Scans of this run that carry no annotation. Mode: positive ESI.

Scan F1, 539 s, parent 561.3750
peaks:
- [561.3759, 1000]
- [225.1081, 126]
- [559.5215, 99]
- [559.4223, 86]
- [240.9220, 62]
- [558.3798, 57]
- [559.3834, 43]
- [250.1775, 41]
- [337.2752, 40]
- [281.1342, 34]
- [519.2568, 32]
- [330.8880, 31]
- [559.2855, 29]
- [226.1143, 26]

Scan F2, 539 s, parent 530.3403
peaks:
- [530.3401, 1000]
- [527.3911, 242]
- [528.3231, 219]
- [528.3947, 143]
- [329.2426, 62]
- [199.1684, 48]
- [255.2311, 48]
- [527.2964, 37]
- [311.2923, 26]

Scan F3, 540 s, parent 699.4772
peaks:
- [699.4763, 1000]
- [226.9511, 14]
- [184.0719, 14]
- [696.4365, 11]
- [697.4290, 11]
- [697.4634, 10]
- [674.4455, 9]
- [389.2577, 9]
- [117.0889, 8]
- [664.9464, 7]
- [447.2942, 7]
- [621.4159, 7]
- [696.5944, 6]

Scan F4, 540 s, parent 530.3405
peaks:
- [530.3387, 1000]
- [527.3928, 893]
- [528.3936, 438]
- [528.3253, 190]
- [199.1700, 67]
- [255.2275, 55]
- [528.4490, 44]
- [283.2646, 32]
- [329.2461, 30]

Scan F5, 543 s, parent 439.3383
peaks:
- [439.3388, 1000]
- [339.3272, 146]
- [437.1906, 41]
- [437.2274, 38]

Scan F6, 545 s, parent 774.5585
peaks:
- [184.0739, 1000]
- [772.5229, 297]
- [773.0225, 226]
- [756.5511, 118]
- [185.0761, 64]
- [757.5569, 51]

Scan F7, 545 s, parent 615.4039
peaks:
- [615.4025, 1000]
- [264.2693, 173]
- [186.0753, 61]
- [520.5064, 53]
- [144.0656, 52]
- [265.2711, 36]
- [126.0540, 34]
- [138.0540, 33]
- [362.8280, 32]
- [613.3724, 29]
- [521.5056, 28]

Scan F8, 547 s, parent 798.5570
peaks:
- [184.0733, 1000]
- [796.5401, 134]
- [613.4779, 103]
- [737.4659, 101]
- [780.5475, 78]
- [185.0766, 59]
- [738.4717, 51]
- [782.5596, 46]
- [781.5515, 44]
- [614.4803, 40]
- [795.5392, 35]
- [795.0392, 32]
- [798.5513, 32]
- [146.9812, 29]
- [641.5066, 22]

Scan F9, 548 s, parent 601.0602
peaks:
- [601.0602, 1000]
- [598.8967, 97]
- [599.4017, 81]
- [598.4034, 69]
- [533.3849, 47]

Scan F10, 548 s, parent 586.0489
peaks:
- [586.0496, 1000]
- [554.3646, 92]
- [558.0082, 79]
- [226.9472, 56]
- [164.9190, 43]

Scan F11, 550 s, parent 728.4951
peaks:
- [728.4952, 1000]
- [184.0719, 47]
- [341.3044, 29]
- [585.4817, 29]
- [589.4778, 22]
- [480.8238, 15]
- [203.1767, 15]
- [725.1060, 13]
- [590.4949, 12]
- [586.4822, 12]
- [725.4470, 11]

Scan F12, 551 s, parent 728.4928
peaks:
- [728.4937, 1000]
- [395.3091, 30]
- [184.0730, 22]
- [585.4866, 19]
- [341.3036, 14]
- [725.4521, 10]
- [586.4883, 10]
- [725.1235, 10]
- [589.4727, 9]
- [430.8449, 9]
- [390.8520, 9]
- [480.8173, 8]
- [447.2899, 7]
- [618.7573, 7]
- [621.4111, 6]

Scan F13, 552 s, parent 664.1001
peaks:
- [664.0993, 1000]
- [661.4542, 69]
- [226.9472, 55]
- [662.3973, 52]
- [662.4420, 45]
- [461.8112, 38]

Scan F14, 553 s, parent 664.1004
peaks:
- [664.0994, 1000]
- [661.4653, 112]
- [661.4157, 103]
- [662.4465, 51]

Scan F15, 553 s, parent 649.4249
peaks:
- [649.4223, 1000]
- [184.0728, 86]
- [398.8773, 51]
- [490.8111, 46]
- [348.8921, 46]
- [226.9532, 42]
- [646.4785, 39]
- [308.9041, 36]
- [647.4507, 36]

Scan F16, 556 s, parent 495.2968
peaks:
- [495.2965, 1000]
- [158.9634, 130]
- [226.9514, 49]
- [90.9771, 47]
- [400.8488, 44]
- [382.8317, 34]
- [360.8462, 28]
- [184.0739, 19]
- [342.8439, 19]

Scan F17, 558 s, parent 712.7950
peaks:
- [712.7963, 1000]
- [184.0767, 64]
- [390.8557, 56]
- [460.8171, 55]
- [348.8933, 49]
- [330.8843, 48]
- [618.7573, 41]

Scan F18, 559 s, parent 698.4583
peaks:
- [698.4550, 1000]
- [226.9506, 226]
- [638.4434, 208]
- [514.4572, 156]
- [184.0750, 142]
- [515.4625, 79]
- [695.7682, 70]
- [158.9646, 69]
- [146.9825, 40]
- [695.4656, 40]
- [650.0919, 39]
- [490.8057, 38]

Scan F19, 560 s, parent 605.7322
peaks:
- [605.7300, 1000]
- [184.0715, 67]

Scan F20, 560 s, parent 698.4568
peaks:
- [698.4540, 1000]
- [184.0730, 226]
- [514.4538, 203]
- [638.4459, 158]
- [226.9489, 108]
- [639.4479, 65]
- [146.9816, 50]
- [515.4565, 45]
- [695.4065, 35]
- [695.4641, 33]
- [158.9632, 31]
- [696.4476, 28]

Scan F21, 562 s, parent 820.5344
peaks:
- [184.0726, 1000]
- [637.4714, 223]
- [761.4664, 199]
- [820.5397, 166]
- [762.4691, 106]
- [638.4767, 92]
- [185.0764, 84]
- [818.5781, 70]
- [763.4770, 60]
- [86.0959, 60]
- [817.5637, 49]
- [639.4822, 47]
- [146.9815, 32]
- [804.5425, 28]
- [806.5649, 25]
- [635.4594, 22]
- [759.4479, 21]
- [681.4948, 20]

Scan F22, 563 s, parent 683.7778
peaks:
- [683.7797, 1000]
- [681.4302, 41]
- [680.4495, 40]
- [681.0859, 34]

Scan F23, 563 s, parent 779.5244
peaks:
- [184.0726, 1000]
- [779.5240, 848]
- [776.5029, 375]
- [776.8369, 169]
- [776.1677, 166]
- [777.5040, 91]
- [777.1699, 89]
- [777.5603, 80]
- [623.4960, 76]
- [185.0737, 72]
- [639.4946, 54]
- [640.4948, 37]
- [164.0072, 36]
- [420.8506, 33]
- [117.0910, 33]
- [758.5640, 33]
- [480.8195, 32]
- [526.8198, 30]

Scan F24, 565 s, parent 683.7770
peaks:
- [683.7755, 1000]
- [681.4644, 51]
- [680.5123, 42]
- [680.4691, 37]
- [681.0987, 33]

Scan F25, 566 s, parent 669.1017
peaks:
- [669.1004, 1000]
- [335.2157, 98]
- [226.9479, 61]
- [667.4478, 58]
- [391.2407, 54]
- [447.2798, 36]
- [540.7797, 28]

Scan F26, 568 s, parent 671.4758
peaks:
- [669.1038, 1000]
- [668.7673, 861]
- [671.4777, 789]
- [669.4365, 674]
- [669.7676, 281]
- [184.0714, 246]
- [335.2174, 115]
- [669.3842, 69]
- [156.1356, 55]
- [668.8831, 46]
- [668.4189, 44]
- [669.2855, 44]
- [226.9482, 43]
- [654.0980, 40]
- [520.7667, 33]
- [391.2355, 33]
- [265.9624, 32]
- [311.2922, 29]

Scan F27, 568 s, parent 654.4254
peaks:
- [654.4254, 1000]
- [226.9458, 28]
- [490.8108, 25]

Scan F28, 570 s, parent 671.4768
peaks:
- [671.4744, 1000]
- [669.1010, 503]
- [668.7676, 349]
- [669.4359, 314]
- [669.7689, 158]
- [184.0726, 117]
- [335.2144, 108]
- [391.2406, 51]
- [668.4503, 37]
- [226.9534, 28]
- [668.0674, 22]
- [669.3526, 20]

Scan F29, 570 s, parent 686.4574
peaks:
- [255.2288, 1000]
- [686.4582, 844]
- [683.7783, 421]
- [312.2892, 413]
- [683.4405, 390]
- [311.2893, 354]
- [199.1681, 330]
- [256.2277, 264]
- [684.1145, 205]
- [227.1991, 193]
- [283.2617, 176]
- [340.3152, 117]
- [684.4440, 109]
- [368.3447, 98]
- [562.4675, 92]
- [313.2890, 89]
- [352.2752, 72]
- [200.1699, 69]

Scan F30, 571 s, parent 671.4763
peaks:
- [671.4758, 1000]
- [669.1019, 309]
- [668.7660, 242]
- [335.2157, 160]
- [669.4413, 150]
- [184.0713, 102]
- [391.2450, 75]
- [669.7685, 51]
- [336.2192, 30]
- [337.2685, 22]
- [625.0682, 21]
- [158.9622, 18]

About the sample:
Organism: Mus musculus
Mass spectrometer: impact
Preparation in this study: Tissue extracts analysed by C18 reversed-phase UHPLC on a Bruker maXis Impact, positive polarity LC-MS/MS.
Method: C18 RP-UHPLC positive maXis Impact
Treatment: Trichomonas colonization
Material: vagina
Tags: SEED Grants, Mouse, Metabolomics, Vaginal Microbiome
